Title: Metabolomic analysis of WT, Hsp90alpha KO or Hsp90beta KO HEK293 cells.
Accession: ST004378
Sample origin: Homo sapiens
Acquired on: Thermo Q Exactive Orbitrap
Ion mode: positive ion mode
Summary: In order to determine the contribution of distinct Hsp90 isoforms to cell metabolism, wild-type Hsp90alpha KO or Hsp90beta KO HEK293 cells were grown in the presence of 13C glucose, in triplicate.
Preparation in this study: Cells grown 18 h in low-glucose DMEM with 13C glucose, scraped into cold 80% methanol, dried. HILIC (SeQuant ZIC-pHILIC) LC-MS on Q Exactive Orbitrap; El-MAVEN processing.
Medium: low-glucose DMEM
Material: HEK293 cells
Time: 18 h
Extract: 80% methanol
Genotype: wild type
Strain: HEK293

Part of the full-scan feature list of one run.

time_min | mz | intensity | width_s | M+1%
10.14 | 167.048 | 6.3e6 | 13 | 5
10.14 | 349.117 | 1.1e6 | 8 | 14
10.14 | 361.182 | 1.1e6 | 11 | 17
10.14 | 127.021 | 7.7e5 | 13 | -
10.14 | 772.148 | 5.1e5 | 9 | 30
10.14 | 229.118 | 4.8e5 | 20 | -
10.16 | 130.159 | 5.8e6 | 135 | -
10.16 | 251.036 | 4.8e6 | 13 | 4
10.16 | 143.049 | 3.4e6 | 13 | -
10.16 | 101.071 | 2.8e6 | 5 | -
10.16 | 127.025 | 2.1e6 | 14 | -
10.16 | 130.044 | 1.4e6 | 8 | -
10.16 | 293.145 | 1.4e6 | 11 | 13
10.16 | 522.120 | 1.2e6 | 9 | 15
10.16 | 251.123 | 9.2e5 | 8 | -
10.16 | 376.051 | 8.2e5 | 12 | -
10.16 | 80.049 | 7.4e5 | 64 | -
10.16 | 647.134 | 5.9e5 | 11 | 23
10.18 | 501.066 | 9.6e5 | 12 | -
10.18 | 147.063 | 5.4e5 | 11 | -
10.20 | 147.071 | 3.6e6 | 12 | -
10.20 | 360.149 | 2.0e6 | 18 | 14
10.20 | 282.118 | 1.7e6 | 20 | -
10.20 | 122.096 | 7.5e5 | 560 | -
10.20 | 626.080 | 7.1e5 | 9 | 25
10.20 | 785.077 | 6.5e5 | 9 | -
10.20 | 783.080 | 6.1e5 | 11 | -
10.20 | 215.069 | 5.0e5 | 14 | -
10.20 | 126.018 | 4.6e5 | 7 | -
10.22 | 130.050 | 2.6e8 | 16 | 5
10.22 | 148.073 | 4.6e6 | 15 | 6
10.22 | 167.679 | 7.6e5 | 12 | -
10.23 | 147.076 | 5.9e8 | 15 | 6
10.23 | 84.044 | 6.7e6 | 13 | 6
10.23 | 288.138 | 3.7e6 | 19 | 4
10.23 | 336.053 | 9.1e5 | 16 | -
10.23 | 787.074 | 5.1e5 | 9 | -
10.23 | 192.934 | 5.0e5 | 14 | -
10.23 | 499.056 | 4.5e5 | 15 | -
10.23 | 552.060 | 4.5e5 | 13 | -
10.23 | 285.046 | 4.4e5 | 18 | -
10.25 | 171.076 | 1.8e7 | 16 | 8
10.25 | 713.066 | 6.5e6 | 16 | 10
10.25 | 711.069 | 5.5e6 | 16 | 11
10.25 | 717.060 | 3.0e6 | 15 | -
10.25 | 709.072 | 2.9e6 | 16 | -
10.25 | 130.054 | 1.7e6 | 16 | -
10.25 | 707.075 | 7.4e5 | 14 | -
10.25 | 446.053 | 6.6e5 | 16 | -
10.25 | 130.056 | 6.1e5 | 20 | -
10.25 | 342.044 | 5.7e5 | 15 | -
10.27 | 131.053 | 1.3e7 | 7 | -
10.27 | 104.070 | 2.0e6 | 25 | -
10.27 | 108.081 | 1.8e6 | 24 | -
10.27 | 338.050 | 1.7e6 | 16 | -
10.27 | 115.817 | 5.8e5 | 13 | -
10.27 | 380.112 | 5.4e5 | 18 | 16
10.27 | 773.076 | 5.4e5 | 20 | -
10.27 | 523.047 | 4.9e5 | 19 | -
10.27 | 448.050 | 4.3e5 | 16 | -
10.29 | 118.086 | 2.6e6 | 13 | 7
10.29 | 383.122 | 1.1e6 | 18 | 12
10.29 | 177.043 | 6.7e5 | 16 | -
10.29 | 444.056 | 6.0e5 | 16 | -
10.29 | 147.065 | 5.4e5 | 14 | -
10.29 | 147.061 | 4.2e5 | 11 | -
10.33 | 719.057 | 1.2e6 | 16 | -
10.33 | 179.040 | 6.3e5 | 16 | -
10.33 | 398.033 | 4.9e5 | 19 | -
10.33 | 74.060 | 4.7e5 | 31 | -
10.35 | 340.047 | 1.4e6 | 16 | -
10.41 | 131.053 | 5.6e6 | 7 | -
10.41 | 117.066 | 1.2e6 | 4 | -
10.41 | 365.104 | 9.6e5 | 14 | 13
10.41 | 178.071 | 5.8e5 | 17 | -
10.41 | 169.986 | 5.5e5 | 11 | -
10.41 | 333.086 | 4.5e5 | 15 | -
10.43 | 76.039 | 2.1e7 | 5 | -
10.43 | 120.065 | 7.0e6 | 17 | -
10.43 | 118.086 | 2.8e6 | 8 | -
10.43 | 148.004 | 1.6e6 | 13 | -
10.43 | 201.054 | 1.1e6 | 9 | -
10.45 | 170.057 | 3.2e7 | 15 | 4
10.45 | 102.128 | 6.6e6 | 26 | -
10.45 | 169.058 | 1.6e6 | 11 | -
10.47 | 133.061 | 1.5e7 | 12 | 7
10.47 | 324.149 | 1.1e6 | 14 | -
10.47 | 155.042 | 9.1e5 | 8 | -
10.47 | 316.126 | 7.1e5 | 11 | -
10.47 | 318.129 | 5.1e5 | 12 | -
10.49 | 118.086 | 2.0e6 | 21 | -
10.51 | 76.039 | 4.0e7 | 13 | 3
10.51 | 227.114 | 1.4e6 | 15 | 11
10.51 | 789.130 | 7.1e5 | 15 | 26
10.51 | 339.108 | 5.9e5 | 11 | -
10.53 | 117.066 | 3.5e6 | 13 | 6
10.53 | 248.035 | 1.8e6 | 11 | -
10.55 | 664.115 | 1.4e7 | 17 | 25
10.55 | 212.095 | 3.6e6 | 25 | 9
10.55 | 669.132 | 1.9e6 | 17 | 26
10.55 | 332.561 | 1.8e6 | 13 | 24
10.55 | 73.789 | 5.6e5 | 17 | -
10.59 | 123.055 | 1.2e6 | 25 | 8
10.61 | 216.063 | 1.5e6 | 13 | 6
10.61 | 132.102 | 1.1e6 | 74 | -
10.61 | 136.062 | 5.9e5 | 24 | 9
10.61 | 150.076 | 4.2e5 | 14 | -
10.63 | 106.050 | 1.7e7 | 5 | -
10.63 | 131.053 | 3.3e6 | 14 | -
10.63 | 108.081 | 1.5e6 | 27 | -
10.63 | 686.098 | 9.2e5 | 19 | 26
10.63 | 323.144 | 8.5e5 | 14 | -
10.65 | 297.138 | 4.4e5 | 14 | -
10.67 | 315.149 | 1.9e7 | 12 | 6
10.69 | 309.129 | 9.5e6 | 13 | 12
10.69 | 130.159 | 4.2e6 | 18 | -
10.69 | 314.145 | 1.1e6 | 12 | -
10.69 | 258.128 | 7.3e5 | 17 | -
10.69 | 231.064 | 6.0e5 | 11 | -
10.71 | 106.050 | 2.7e7 | 7 | 6
10.71 | 109.060 | 2.5e6 | 10 | -
10.71 | 83.060 | 2.4e6 | 24 | -
10.71 | 337.131 | 1.3e6 | 12 | 7
10.71 | 289.048 | 8.1e5 | 13 | 9
10.71 | 88.039 | 7.3e5 | 11 | -
10.71 | 252.107 | 4.1e5 | 17 | -
10.73 | 331.111 | 1.3e6 | 8 | 13
10.75 | 176.103 | 1.5e7 | 8 | 7
10.75 | 159.076 | 4.2e6 | 10 | 6
10.75 | 278.100 | 1.1e6 | 9 | -
10.75 | 198.085 | 8.1e5 | 7 | -
10.75 | 399.144 | 5.2e5 | 12 | 18
10.75 | 272.079 | 5.1e5 | 9 | -
10.77 | 186.077 | 1.4e6 | 5 | -
10.77 | 266.094 | 9.7e5 | 7 | -
10.77 | 226.101 | 5.4e5 | 8 | -
10.77 | 260.074 | 4.4e5 | 7 | -
10.79 | 244.112 | 3.7e6 | 7 | -
10.79 | 206.055 | 3.0e6 | 24 | 5
10.79 | 238.092 | 1.4e6 | 7 | 9
10.81 | 262.050 | 3.8e6 | 9 | 5
10.81 | 847.181 | 4.7e5 | 7 | 41
10.83 | 353.123 | 2.3e6 | 8 | 9
10.83 | 389.121 | 1.6e6 | 7 | -
10.83 | 98.984 | 5.8e5 | 6 | -
10.85 | 125.000 | 1.3e6 | 7 | -
10.85 | 536.152 | 1.1e6 | 13 | 21
10.85 | 427.106 | 1.0e6 | 8 | -
10.87 | 531.136 | 4.2e6 | 13 | 19
10.87 | 367.120 | 1.4e6 | 16 | -
10.87 | 110.285 | 4.6e5 | 7 | -
10.87 | 534.146 | 4.2e5 | 12 | 50
10.89 | 186.077 | 5.8e6 | 8 | 7
10.89 | 184.057 | 7.7e5 | 16 | -
10.89 | 184.102 | 5.5e5 | 8 | -
10.89 | 395.160 | 5.4e5 | 11 | -
10.89 | 184.091 | 5.0e5 | 16 | -
10.89 | 370.147 | 4.8e5 | 13 | -
10.91 | 367.139 | 2.3e8 | 16 | 11
10.91 | 348.070 | 4.6e6 | 19 | -
10.91 | 184.087 | 1.2e6 | 23 | -
10.91 | 733.270 | 1.1e6 | 7 | -
10.91 | 641.737 | 8.1e5 | 7 | -
10.91 | 350.076 | 4.5e5 | 18 | -
10.91 | 184.045 | 4.3e5 | 21 | -
10.91 | 561.196 | 4.3e5 | 6 | -
10.92 | 550.205 | 9.2e6 | 9 | 14
10.92 | 185.070 | 3.0e6 | 23 | -
10.92 | 114.091 | 1.2e6 | 178 | -
10.92 | 98.984 | 6.4e5 | 6 | -
10.94 | 130.159 | 4.6e6 | 15 | -
10.94 | 353.087 | 1.0e6 | 20 | -
10.96 | 184.073 | 8.0e8 | 23 | 6
10.96 | 367.115 | 1.7e6 | 15 | -
10.96 | 125.000 | 1.6e6 | 15 | -
10.96 | 857.287 | 4.3e5 | 6 | -
10.98 | 91.783 | 6.2e5 | 14 | -
10.98 | 367.108 | 5.9e5 | 16 | -
11.00 | 83.060 | 2.9e6 | 19 | -
11.00 | 349.074 | 6.4e5 | 19 | -
11.02 | 184.082 | 4.6e6 | 27 | -
11.02 | 156.042 | 3.4e6 | 8 | 3
11.02 | 166.026 | 6.4e5 | 25 | -
11.04 | 674.222 | 6.2e5 | 9 | -
11.06 | 428.179 | 1.3e6 | 12 | 24
11.08 | 339.108 | 5.1e6 | 14 | 9
11.10 | 308.090 | 1.2e8 | 18 | 10
11.10 | 491.156 | 9.2e6 | 18 | 19
11.10 | 83.060 | 2.8e6 | 5 | -
11.10 | 245.113 | 7.7e5 | 15 | -
11.10 | 798.239 | 7.4e5 | 13 | -
11.12 | 108.081 | 1.5e6 | 12 | -
11.12 | 84.044 | 5.8e5 | 5 | -
11.12 | 233.059 | 4.3e5 | 18 | -
11.14 | 179.048 | 9.5e5 | 19 | -
11.14 | 151.070 | 7.1e5 | 7 | -
11.14 | 308.076 | 5.7e5 | 15 | -
11.16 | 81.045 | 1.1e6 | 53 | -
11.18 | 102.055 | 2.2e6 | 5 | -
11.20 | 131.053 | 3.2e6 | 5 | -
11.20 | 615.174 | 3.2e6 | 15 | 27
11.22 | 130.159 | 5.0e6 | 20 | -
11.22 | 184.066 | 2.2e6 | 9 | -
11.22 | 513.139 | 9.7e5 | 27 | 18
11.24 | 102.128 | 7.4e6 | 27 | -
11.26 | 102.055 | 4.7e6 | 5 | -
11.28 | 148.060 | 3.7e8 | 14 | 9
11.28 | 130.050 | 5.9e7 | 14 | 7
11.28 | 171.076 | 4.9e6 | 15 | 11
11.28 | 84.044 | 4.4e6 | 14 | 9
11.28 | 152.074 | 2.5e6 | 12 | 19
11.28 | 149.057 | 1.5e6 | 14 | 8
11.28 | 104.062 | 4.3e5 | 12 | -
11.30 | 131.034 | 8.4e5 | 12 | -
11.30 | 231.097 | 8.1e5 | 21 | -
11.31 | 148.065 | 2.4e6 | 13 | -
11.31 | 262.050 | 2.3e6 | 22 | -
11.31 | 288.074 | 1.4e6 | 13 | -
11.31 | 477.160 | 6.6e5 | 13 | -
11.31 | 103.058 | 4.1e5 | 13 | -
11.33 | 102.128 | 7.6e6 | 25 | -
11.33 | 132.056 | 4.1e6 | 9 | -
11.33 | 294.094 | 3.1e6 | 14 | -
11.33 | 441.147 | 1.2e6 | 13 | 17
11.33 | 601.178 | 6.6e5 | 14 | 29
11.33 | 435.127 | 4.8e5 | 13 | 25
11.33 | 148.079 | 4.6e5 | 7 | -
11.33 | 295.113 | 4.4e5 | 16 | -
11.37 | 184.066 | 1.1e6 | 19 | -
11.39 | 162.076 | 4.6e6 | 13 | 7
11.39 | 108.081 | 1.6e6 | 20 | -
11.39 | 125.071 | 7.5e5 | 87 | 10
11.39 | 144.065 | 4.6e5 | 18 | -
11.39 | 499.142 | 4.0e5 | 15 | -
11.43 | 80.049 | 8.3e5 | 31 | -
11.49 | 74.096 | 9.7e5 | 7 | -
11.51 | 131.053 | 1.5e6 | 13 | -
11.51 | 285.119 | 1.3e6 | 13 | 13
11.53 | 330.072 | 3.3e6 | 31 | 11
11.53 | 148.055 | 6.7e5 | 13 | -
11.55 | 134.045 | 9.0e6 | 14 | 8
11.55 | 156.077 | 4.0e6 | 39 | 7
11.55 | 81.045 | 8.6e5 | 26 | -
11.57 | 147.076 | 3.3e6 | 32 | -
11.57 | 219.097 | 7.4e5 | 12 | 13
11.59 | 249.108 | 1.0e6 | 11 | 11
11.61 | 108.081 | 1.5e6 | 14 | -
11.61 | 255.058 | 8.1e5 | 9 | 9
11.61 | 233.077 | 7.1e5 | 11 | -
11.63 | 212.053 | 2.4e6 | 8 | 8
11.63 | 476.163 | 2.1e6 | 12 | 12
11.63 | 271.103 | 1.2e6 | 14 | 12
11.63 | 470.143 | 1.1e6 | 12 | 15
11.63 | 204.086 | 8.4e5 | 12 | 8
11.63 | 285.069 | 6.4e5 | 8 | -
11.63 | 190.071 | 5.8e5 | 11 | 14
11.63 | 263.087 | 5.5e5 | 12 | 15
11.65 | 125.071 | 6.7e5 | 362 | -
11.65 | 104.070 | 5.9e5 | 58 | -
11.69 | 290.145 | 5.2e5 | 11 | 10
11.69 | 164.055 | 4.8e5 | 14 | -
11.71 | 316.133 | 3.3e6 | 13 | 10
11.71 | 310.113 | 1.5e6 | 14 | 16
11.71 | 304.161 | 6.2e5 | 11 | 14
11.71 | 298.122 | 5.7e5 | 13 | 11
11.73 | 239.069 | 1.7e6 | 13 | 8
11.73 | 277.139 | 6.6e5 | 11 | 14
11.75 | 245.056 | 2.4e6 | 8 | 8
11.75 | 276.119 | 1.3e6 | 11 | 13
11.75 | 209.059 | 8.9e5 | 12 | -
11.79 | 223.074 | 4.9e7 | 11 | 8
11.79 | 134.027 | 1.6e6 | 11 | 4
11.79 | 108.081 | 1.4e6 | 5 | -
11.79 | 226.084 | 9.4e5 | 11 | 6
11.79 | 132.102 | 8.5e5 | 17 | -
11.79 | 445.141 | 6.3e5 | 8 | 16
11.81 | 176.031 | 7.7e5 | 12 | -
11.83 | 434.110 | 3.7e6 | 10 | 13
11.83 | 343.191 | 1.1e6 | 13 | 8
11.83 | 519.126 | 5.1e5 | 18 | 17
11.83 | 337.171 | 4.7e5 | 12 | 15
11.85 | 645.146 | 1.0e6 | 8 | 20
11.87 | 315.185 | 4.3e5 | 21 | -
11.93 | 212.094 | 1.8e6 | 20 | -
11.93 | 845.149 | 1.8e6 | 9 | 21
11.93 | 194.032 | 5.3e5 | 15 | -
11.93 | 212.029 | 4.5e5 | 13 | 15
11.95 | 132.077 | 8.5e6 | 14 | 5
11.95 | 213.040 | 1.9e6 | 14 | -
11.95 | 395.109 | 1.2e6 | 17 | 11
11.95 | 81.045 | 7.7e5 | 7 | -
11.95 | 80.049 | 7.5e5 | 27 | -
11.97 | 212.043 | 1.8e8 | 14 | 5
11.97 | 423.078 | 1.9e7 | 12 | 8
11.97 | 634.114 | 5.0e6 | 12 | 15
11.97 | 114.066 | 1.1e6 | 17 | -
11.97 | 195.016 | 8.2e5 | 14 | -
11.97 | 234.025 | 7.6e5 | 18 | -
11.97 | 343.112 | 6.6e5 | 9 | 10
11.97 | 330.059 | 4.7e5 | 14 | -
11.99 | 325.043 | 5.4e5 | 14 | -
11.99 | 850.107 | 4.3e5 | 13 | 23
11.99 | 262.103 | 4.3e5 | 21 | -
12.01 | 102.128 | 7.1e6 | 18 | -
12.01 | 639.072 | 1.1e6 | 17 | 22
12.01 | 205.082 | 7.5e5 | 36 | -
12.03 | 263.123 | 4.6e5 | 14 | 13
12.09 | 81.045 | 7.5e5 | 7 | -
12.09 | 132.102 | 7.3e5 | 5 | -
12.09 | 819.123 | 5.2e5 | 12 | 25
12.11 | 625.115 | 1.1e6 | 14 | 21
12.11 | 614.108 | 6.6e5 | 17 | 24
12.13 | 242.642 | 5.8e5 | 17 | 29
12.15 | 428.036 | 9.8e6 | 18 | 12
12.15 | 608.088 | 3.2e6 | 17 | 21
12.15 | 433.053 | 2.3e6 | 18 | 16
12.15 | 264.039 | 9.8e5 | 29 | 6
12.15 | 136.062 | 9.8e5 | 41 | 9
12.15 | 613.105 | 8.4e5 | 17 | -
12.15 | 431.046 | 6.6e5 | 18 | 46
12.15 | 249.054 | 4.8e5 | 8 | -
12.16 | 102.128 | 6.6e6 | 5 | -
12.16 | 192.096 | 8.6e5 | 13 | -
12.16 | 391.147 | 6.3e5 | 14 | 12
12.16 | 335.073 | 4.7e5 | 14 | 12
12.18 | 204.087 | 1.7e7 | 13 | 9
12.18 | 186.076 | 4.7e6 | 13 | 9
12.18 | 210.107 | 3.2e6 | 13 | 3
12.18 | 138.055 | 2.4e6 | 13 | 8
12.18 | 144.065 | 8.5e5 | 13 | 7
12.18 | 168.065 | 7.1e5 | 13 | 8
12.18 | 706.065 | 5.4e5 | 12 | 21
12.18 | 126.055 | 5.0e5 | 19 | 9
12.18 | 143.072 | 4.5e5 | 13 | -
12.22 | 132.102 | 7.2e5 | 206 | -
12.24 | 81.045 | 7.3e5 | 273 | -
12.24 | 248.087 | 5.6e5 | 18 | 10
12.26 | 191.066 | 1.5e6 | 16 | 8
12.30 | 196.961 | 5.4e5 | 23 | -
12.32 | 140.011 | 4.0e5 | 25 | -
12.39 | 192.032 | 3.8e6 | 17 | 7
12.39 | 195.042 | 1.4e6 | 17 | -
12.39 | 146.027 | 4.5e5 | 18 | 9
12.41 | 324.059 | 1.1e6 | 16 | 12
12.43 | 416.860 | 1.2e6 | 32 | 6
12.43 | 433.887 | 5.8e5 | 34 | 6
12.57 | 291.129 | 7.0e5 | 14 | 15
12.59 | 438.842 | 5.3e5 | 39 | 7
12.63 | 410.122 | 4.3e5 | 15 | 16
12.69 | 102.128 | 7.0e6 | 16 | -
12.71 | 243.074 | 1.3e6 | 27 | 7
12.90 | 315.130 | 4.7e5 | 14 | -
12.90 | 298.123 | 4.4e5 | 12 | 10
12.92 | 316.133 | 7.6e6 | 14 | 9
12.92 | 310.113 | 3.2e6 | 14 | 16
12.94 | 186.016 | 1.8e6 | 12 | 6
12.94 | 189.026 | 4.3e5 | 12 | -
12.96 | 102.128 | 7.0e6 | 14 | -
13.07 | 529.985 | 4.3e5 | 30 | 14
13.19 | 508.003 | 1.5e7 | 18 | 13
13.19 | 513.019 | 3.4e6 | 17 | 16
13.19 | 511.013 | 1.1e6 | 16 | 47
13.19 | 590.108 | 7.4e5 | 15 | 25
13.19 | 570.998 | 7.2e5 | 15 | 28
13.19 | 595.125 | 5.2e5 | 15 | 12
13.21 | 181.028 | 1.3e6 | 20 | 6
13.21 | 525.029 | 8.8e5 | 16 | 14
13.21 | 222.055 | 8.3e5 | 20 | 9
13.25 | 136.062 | 1.4e6 | 28 | 10
13.25 | 189.160 | 4.4e5 | 18 | 10
13.27 | 280.113 | 4.4e5 | 14 | 14
13.35 | 277.103 | 5.2e5 | 19 | 14
13.37 | 427.052 | 1.8e6 | 15 | 10
13.37 | 405.009 | 1.1e6 | 21 | 13
13.37 | 425.045 | 5.6e5 | 16 | -
13.39 | 422.035 | 2.1e6 | 15 | 14
13.39 | 108.081 | 1.5e6 | 130 | -
13.39 | 410.026 | 8.5e5 | 21 | 13
13.46 | 340.080 | 9.1e5 | 21 | 12
13.56 | 102.128 | 7.3e6 | 28 | -
13.64 | 613.158 | 1.2e7 | 19 | 26
13.64 | 404.025 | 1.4e6 | 19 | 11
13.64 | 409.042 | 4.7e5 | 19 | 9
13.64 | 156.077 | 4.3e5 | 45 | 7
13.77 | 635.140 | 6.9e5 | 25 | -
13.87 | 248.076 | 1.4e6 | 38 | 13
13.98 | 277.103 | 9.8e5 | 15 | 12
14.00 | 305.097 | 6.2e6 | 15 | 12
14.00 | 327.079 | 2.2e6 | 15 | 12
14.00 | 631.170 | 8.4e5 | 11 | 27
14.08 | 133.097 | 2.1e6 | 21 | 6
14.08 | 116.071 | 6.1e5 | 27 | -
14.12 | 102.128 | 7.6e6 | 39 | -
14.16 | 245.076 | 8.1e5 | 14 | 10
14.19 | 263.087 | 3.6e6 | 14 | 11
14.19 | 285.069 | 7.1e5 | 13 | 11
14.23 | 102.128 | 7.4e6 | 5 | -
14.29 | 249.071 | 2.2e6 | 14 | 10
14.29 | 271.053 | 4.9e5 | 11 | 9
14.42 | 444.031 | 6.9e5 | 19 | 15
